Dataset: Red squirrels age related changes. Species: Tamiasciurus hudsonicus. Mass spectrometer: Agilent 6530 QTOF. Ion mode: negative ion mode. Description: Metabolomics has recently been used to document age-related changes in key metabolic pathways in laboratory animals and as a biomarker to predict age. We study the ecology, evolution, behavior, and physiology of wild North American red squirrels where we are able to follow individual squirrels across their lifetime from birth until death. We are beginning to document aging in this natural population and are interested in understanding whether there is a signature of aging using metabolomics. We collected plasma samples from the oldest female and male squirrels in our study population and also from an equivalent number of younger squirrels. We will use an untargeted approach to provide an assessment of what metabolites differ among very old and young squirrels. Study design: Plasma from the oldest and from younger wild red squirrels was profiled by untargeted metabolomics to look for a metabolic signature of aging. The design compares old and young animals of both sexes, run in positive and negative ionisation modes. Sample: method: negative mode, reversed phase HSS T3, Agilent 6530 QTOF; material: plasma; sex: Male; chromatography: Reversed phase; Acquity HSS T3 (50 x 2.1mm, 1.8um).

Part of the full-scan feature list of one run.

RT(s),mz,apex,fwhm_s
1482,895.599,1.5e3,5
1482,180.973,1.5e3,27
1483,542.289,8.5e3,6
1483,323.220,3.1e3,5
1483,751.541,2.8e3,5
1483,787.547,2.7e3,5
1483,973.670,2.7e3,6
1483,788.547,2.5e3,6
1483,530.278,2.3e3,6
1483,478.298,2.2e3,5
1483,868.570,2.2e3,3
1483,190.929,2.1e3,6
1483,804.559,2.1e3,6
1483,763.538,2.0e3,5
1483,917.632,1.8e3,5
1483,964.719,1.7e3,5
1483,899.593,1.7e3,5
1483,869.584,1.7e3,5
1483,760.547,1.7e3,5
1483,279.233,1.7e3,4
1483,871.580,1.6e3,6
1483,605.406,1.5e3,3
1483,641.489,1.5e3,5
1483,805.580,1.4e3,5
1483,961.694,3.6e3,5
1483,906.601,3.0e3,4
1483,832.554,2.8e3,3
1483,566.266,2.4e3,3
1483,339.200,2.3e3,6
1483,691.534,2.2e3,6
1483,953.673,1.8e3,6
1483,836.565,1.7e3,7
1483,951.661,1.7e3,6
1484,748.532,5.0e3,6
1484,772.535,5.0e3,8
1484,562.296,3.7e3,5
1484,128.950,3.1e3,6
1484,512.283,2.9e3,6
1484,552.271,2.4e3,6
1484,633.475,2.4e3,3
1484,909.591,1.9e3,3
1484,623.447,1.7e3,2
1484,738.623,2.5e3,6
1484,786.566,2.3e3,7
1484,118.925,1.5e3,9
1485,618.523,3.4e3,4
1485,620.522,1.5e3,3
1485,846.554,5.5e3,5
1486,922.580,4.0e3,4
1486,159.947,1.8e3,21
1487,884.563,7.7e3,4
1487,806.550,6.0e3,5
1487,952.552,1.5e3,3
1488,698.513,3.9e3,4
1488,728.525,8.9e3,4
1489,596.527,7.8e3,4
1490,914.527,1.6e3,8
1490,586.495,1.5e3,4
1490,173.930,8.2e3,9
1490,964.554,2.0e3,12
1491,812.580,5.6e3,4
1491,801.612,9.1e3,4
1492,791.572,1.7e3,4
1493,744.554,2.0e3,7
1493,788.581,7.4e3,5
1493,979.704,1.6e3,6
1493,760.527,1.5e3,5
1494,987.713,2.4e3,6
1494,724.530,6.0e3,6
1495,515.289,5.9e3,4
1495,700.528,5.4e3,4
1495,774.546,2.0e3,4
1495,837.648,1.9e3,3
1496,496.287,7.5e3,4
1496,890.529,2.3e3,8
1496,934.536,1.7e3,8
1497,540.313,4.7e3,4
1497,864.542,1.4e3,9
1497,940.552,3.7e3,6
1497,863.552,1.7e3,8
1498,203.973,2.1e3,10
1498,777.605,1.8e3,5
1498,348.947,1.6e3,5
1499,119.908,3.0e3,7
1499,362.946,2.8e3,6
1499,827.624,1.8e3,4
1499,792.566,3.0e3,4
1499,906.585,2.9e3,5
1499,231.931,2.8e3,9
1499,165.895,2.0e3,5
1500,946.580,7.6e3,5
1500,173.958,5.5e3,6
1500,868.564,4.9e3,4
1500,936.552,1.8e3,4
1500,134.891,1.6e3,10
1500,163.898,3.6e3,6
1501,173.930,8.7e3,4
1501,102.947,1.5e3,8
1501,789.612,7.5e3,4
1501,842.592,5.3e3,5
1501,882.595,1.6e3,3
1502,814.597,6.9e3,4
1502,174.955,3.9e3,35
1502,898.580,8.8e3,4
1503,171.943,1.5e3,7
1503,922.579,7.1e3,4
1503,147.926,1.8e3,6
1504,649.460,4.5e3,5
1504,748.529,2.1e3,5
1504,847.569,3.0e3,3
1504,727.548,1.8e3,5
1504,940.536,1.6e3,5
1505,774.544,1.7e3,6
1505,736.528,3.4e3,5
1506,483.273,1.5e3,17
1506,951.836,1.5e3,5
1506,672.579,2.6e3,4
1506,914.474,1.5e3,4
1507,985.696,1.6e3,12
1507,770.563,2.4e3,10
1507,916.523,1.7e3,3
1508,738.538,3.2e3,5
1508,847.602,2.9e3,4
1508,762.544,1.5e3,8
1509,642.567,1.7e3,9
1509,712.528,2.5e3,5
1511,714.542,3.0e3,4
1511,750.545,2.3e3,6
1511,800.625,2.1e3,6
1512,916.543,2.9e3,18
1512,780.553,1.6e3,5
1512,600.513,7.5e3,4
1512,810.525,3.0e3,3
1514,889.568,2.1e3,19
1514,880.607,6.7e3,5
1514,890.553,1.5e3,9
1515,966.565,3.5e3,10
1515,764.577,1.9e3,6
1515,960.552,1.7e3,10
1515,792.552,1.8e3,8
1517,802.589,1.7e3,5
1517,85.947,1.6e3,10
1517,810.550,1.7e3,6
1518,770.569,2.1e3,10
1518,886.575,3.5e3,7
1518,808.564,2.4e3,6
1518,118.924,1.7e3,6
1518,859.619,1.5e3,5
1520,348.950,1.9e3,11
1521,814.597,7.1e3,5
1521,231.931,2.9e3,58
1522,362.946,3.8e3,9
1522,153.868,2.0e3,5
1522,882.587,1.9e3,5
1522,136.893,1.8e3,15
1522,180.973,1.5e3,228
1522,868.608,3.8e3,5
1522,121.905,2.3e3,6
1522,794.539,2.0e3,3
1523,726.545,7.7e3,6
1523,174.954,4.6e3,15
1523,218.955,3.1e3,52
1523,840.610,2.1e3,10
1523,841.624,1.7e3,6
1523,115.956,1.5e3,41
1524,780.564,1.8e3,6
1524,871.614,4.2e3,7
1525,774.544,4.9e3,6
1525,987.711,2.3e3,9
1525,861.567,1.9e3,14
1525,685.504,1.9e3,4
1526,793.597,4.0e3,6
1526,849.580,2.5e3,12
1526,147.927,1.9e3,8
1526,872.616,2.1e3,6
1527,768.554,7.6e3,5
1527,880.610,4.8e3,6
1527,880.604,4.5e3,6
1527,480.276,1.6e3,12
1528,636.556,5.7e3,5
1528,838.596,3.2e3,5
1528,626.527,2.1e3,5
1529,651.476,8.7e3,5
1529,661.505,8.8e3,6
1529,986.566,2.1e3,12
1530,992.582,3.6e3,13
1530,914.569,3.3e3,12
1531,942.556,3.5e3,13
1531,818.538,2.0e3,6
1531,868.608,4.3e3,6
1531,102.954,1.6e3,4
1531,612.559,1.5e3,5
1533,874.580,4.4e3,6
1533,796.564,2.9e3,7
1533,348.956,1.6e3,3
1533,814.598,2.6e3,6
1533,203.972,2.4e3,30
1533,164.924,1.5e3,11
1534,776.560,2.9e3,5
1535,646.554,9.0e3,5
1535,794.534,3.2e3,6
1535,597.305,2.5e3,24
1535,742.530,6.3e3,5
1535,834.580,4.0e3,5
1536,836.600,2.3e3,4
1536,912.593,6.4e3,6
1536,980.583,2.6e3,6
1537,902.567,2.2e3,5
1537,930.548,1.7e3,7
1537,136.893,2.2e3,11
1538,205.840,1.9e3,4
1538,164.919,1.7e3,12
1538,898.588,1.6e3,6
1538,882.618,2.2e3,16
1539,165.895,2.8e3,13
1539,153.868,2.4e3,9
1539,155.865,1.9e3,8
1539,207.923,1.9e3,9
1539,207.837,1.6e3,6
1539,242.944,1.4e3,29
1539,348.951,1.8e3,8
1540,614.528,3.9e3,5
1540,908.600,3.5e3,4
1540,121.905,2.2e3,11
1540,898.579,2.0e3,3
1541,624.557,5.0e3,5
1541,820.559,1.6e3,8
1542,829.642,3.8e3,5
1542,661.503,4.7e3,4
1543,159.947,2.3e3,90
1543,147.927,2.2e3,7
1543,494.289,1.7e3,6
1543,171.944,1.5e3,19
1544,918.554,4.8e3,11
1544,990.750,3.1e3,5
1544,509.289,2.1e3,16
1544,134.864,1.5e3,5
1545,904.543,1.5e3,9
1546,812.545,1.5e3,7
1547,884.602,2.3e3,11
1547,890.567,3.6e3,15
1547,796.550,2.4e3,6
1548,962.566,2.0e3,12
1548,968.582,4.2e3,15
1549,845.631,2.6e3,7
1549,348.956,1.6e3,4
1550,923.646,3.0e3,5
1550,830.595,2.1e3,27
1550,102.946,1.7e3,5
1551,362.946,2.7e3,27
1551,164.922,1.8e3,6
1552,958.556,1.5e3,12
1554,102.954,1.9e3,3
1554,164.917,1.5e3,13
1555,395.390,5.0e3,5
1555,875.675,1.9e3,4
1555,568.345,2.2e3,5
1556,817.642,6.1e3,7
1556,885.622,2.2e3,5
1556,807.612,1.5e3,9
1557,870.626,1.8e3,11
1557,627.476,6.4e3,5
1557,207.923,2.4e3,93
1558,637.504,1.9e3,6
1558,752.558,1.7e3,10
1559,994.597,3.4e3,13
1559,916.581,2.9e3,14
1559,944.571,2.2e3,14
1559,861.610,1.5e3,10
1560,848.596,5.2e3,13
1560,984.569,1.9e3,13
1560,352.917,1.5e3,24
1560,989.724,1.5e3,9
1561,926.610,8.2e3,13
1561,917.589,1.6e3,6
1562,882.623,3.6e3,6
1563,690.581,1.6e3,6
1563,164.924,1.5e3,3
1564,850.617,1.9e3,3
1565,843.654,3.0e3,7
1566,887.567,1.7e3,28
1566,197.808,1.5e3,28
1566,660.570,3.2e3,6
1567,818.626,1.5e3,7
1567,756.546,4.8e3,6
1567,670.600,2.0e3,6
1567,914.603,1.8e3,7
1568,102.943,2.8e3,14
1568,173.926,5.2e3,17
1568,173.957,3.1e3,17
1569,164.919,1.9e3,13
1570,842.627,2.1e3,11
1571,638.573,7.9e3,6
1571,339.200,3.3e3,58
1571,754.573,1.8e3,10
1572,717.440,2.0e3,6
1573,663.520,7.5e3,6
1574,792.612,2.2e3,7
1575,843.654,2.9e3,7
1576,884.636,1.9e3,9
1576,164.922,1.8e3,5
1577,728.558,2.5e3,7
1577,846.626,3.5e3,8
1577,782.566,1.7e3,7
1579,289.918,1.8e3,24
1579,102.953,2.4e3,7
1580,467.308,1.6e3,20
1580,303.899,1.5e3,30
1583,200.859,1.8e3,14
1583,188.902,1.5e3,11
1583,466.308,3.8e3,21
1583,230.873,1.7e3,13
1587,164.920,1.9e3,13
1588,886.612,2.0e3,8
1588,818.627,5.6e3,8
1588,890.616,1.6e3,8
1589,821.631,5.1e3,7
1589,967.636,3.0e3,7
1589,823.630,2.4e3,7
1590,899.646,7.3e3,7
1590,889.616,2.9e3,8
1590,730.575,4.1e3,6
1590,822.632,2.7e3,8
1590,917.604,2.4e3,7
1590,957.610,1.7e3,9
1591,887.570,1.7e3,57
1591,102.953,2.4e3,6
1594,102.933,2.7e3,6
1594,155.866,2.6e3,154
1594,362.946,1.8e3,13
1595,902.612,1.7e3,9
1595,352.917,1.5e3,44
1596,173.958,3.4e3,17
1596,834.624,5.2e3,8
1596,983.620,2.0e3,8
1597,993.652,3.7e3,8
1597,915.634,3.2e3,8
1597,743.582,1.7e3,14
1597,983.627,1.7e3,5
1598,925.664,8.8e3,7
1598,847.647,6.0e3,7
1598,943.625,2.8e3,8
1598,733.553,1.8e3,9
1598,726.534,2.1e3,6
1598,630.561,1.9e3,5
1599,173.926,6.0e3,34
1603,684.615,4.4e3,7
1603,674.586,8.4e3,6
1604,303.898,1.7e3,61
1607,629.491,6.0e3,6
1608,102.934,3.2e3,6
1608,928.624,1.7e3,14
1610,860.640,4.1e3,12
1611,642.560,2.9e3,8
1611,738.535,3.2e3,8
1612,861.640,2.4e3,12
1613,164.923,2.0e3,21
1614,173.957,2.5e3,12
1615,700.603,4.3e3,6
1615,710.631,2.1e3,6
1615,102.953,2.3e3,6
1623,164.924,1.8e3,6
1625,230.872,1.7e3,18
1626,665.536,4.7e3,6
1629,102.942,2.8e3,3
1630,913.663,3.7e3,8
1631,835.647,2.9e3,8
1631,981.653,1.8e3,9
1631,903.634,1.6e3,9
1632,164.919,1.6e3,8
1639,102.940,3.1e3,6
1641,729.384,2.6e3,42
1642,600.324,5.4e3,51
1643,814.588,1.6e3,7
1646,846.660,1.5e3,5
1647,886.654,2.9e3,9
1647,102.953,2.6e3,15
1647,698.631,2.6e3,8
1647,164.925,1.8e3,7
1647,846.665,1.7e3,11
1647,667.308,1.7e3,52
1648,688.601,7.3e3,7
1648,942.638,1.5e3,7
1650,102.934,3.3e3,15
1651,200.859,2.3e3,47
1654,230.872,2.1e3,46
1654,183.856,1.6e3,41
1655,666.604,5.1e3,7
1656,659.578,2.2e3,7
1662,511.304,1.6e3,45
1666,102.940,3.2e3,6
1666,692.620,2.9e3,7
1667,682.591,7.9e3,7
1668,693.623,1.5e3,7
1669,102.944,3.0e3,5
1671,102.953,2.2e3,4
1672,102.933,2.9e3,4
1673,475.289,4.4e3,35
1678,927.678,4.2e3,9
1678,173.928,5.5e3,86
